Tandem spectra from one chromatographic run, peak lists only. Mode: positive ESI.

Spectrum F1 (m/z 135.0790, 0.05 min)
56.0374/2.6
68.0372/1.2
79.0545/2.3
81.0447/1.3
83.0241/3.3
84.0319/11.2
91.0542/1.2
93.0448/100.0
93.0701/1.7
94.0526/78.4
95.0607/3.7
107.0856/4.6
109.0398/1.1
135.0791/65.7

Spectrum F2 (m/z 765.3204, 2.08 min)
53.0653/1.4
70.0655/1.9
78.9683/1.6
84.0808/3.0
93.8885/1.7
100.0758/4.2
112.1121/8.9
155.1183/1.6
167.2121/1.7
225.0916/2.0
317.0942/1.8
350.1765/2.3
421.2119/2.2
452.2543/2.9
466.2720/12.3
478.2738/2.4
495.2970/100.0
496.2991/12.2

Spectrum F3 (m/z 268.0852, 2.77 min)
99.0440/3.9
125.0596/2.6
125.0964/2.1
136.0619/2.2
149.0962/2.5
171.0325/4.3
189.0437/4.4
189.1274/2.6
191.1072/4.1
209.0481/4.2
209.1174/9.0
227.0592/42.7
231.1380/3.1
245.0696/100.0
246.0735/2.9
249.1480/7.8
263.0800/44.6
268.0867/2.5

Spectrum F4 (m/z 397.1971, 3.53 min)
70.0654/1.5
72.0811/1.8
81.0699/2.1
84.0809/3.2
85.0648/2.0
86.0966/2.0
95.0854/1.6
99.0437/1.5
107.0851/1.4
119.0859/1.6
121.1018/1.4
129.1023/3.0
131.0489/2.7
133.1015/1.6
140.0686/1.8
265.3297/1.7
379.2157/1.8
397.1988/100.0

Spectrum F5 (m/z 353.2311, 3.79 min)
55.0547/1.3
72.0809/2.2
83.0855/1.9
91.0541/1.7
95.0857/3.4
112.1117/1.5
119.0850/1.5
123.0803/2.8
126.0910/1.7
186.1965/1.4
195.0993/1.6
230.1392/2.0
243.1151/1.6
271.1692/1.8
278.2462/1.6
335.3061/1.9
353.2296/100.0

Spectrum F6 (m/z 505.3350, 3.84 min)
64.9995/1.1
66.0612/1.3
81.0702/2.3
82.9712/1.5
86.0965/1.5
104.1073/1.5
107.0853/2.0
133.1004/1.8
180.1017/1.6
273.2222/2.7
298.0609/1.6
307.6997/1.4
431.2734/1.6
444.3131/1.6
445.3139/1.9
505.3348/100.0

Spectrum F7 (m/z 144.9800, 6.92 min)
62.9295/17.6
80.9395/1.0
103.9555/10.2
121.9661/100.0
144.9821/9.4

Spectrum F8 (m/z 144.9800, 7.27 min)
62.9295/16.4
103.9556/11.4
121.9662/100.0
122.9697/1.0
144.9823/7.3

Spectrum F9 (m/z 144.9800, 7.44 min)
62.9295/15.6
103.9555/10.9
121.9661/100.0
122.9697/1.0
144.9822/6.4

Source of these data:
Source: Homo sapiens
MS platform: Q Exactive
Extract: ethanol-water (9:1)
Material: feces
Clinical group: healthy
Method: C18 positive ESI, Q Exactive
Title: Amerindians UrbanizationGradient
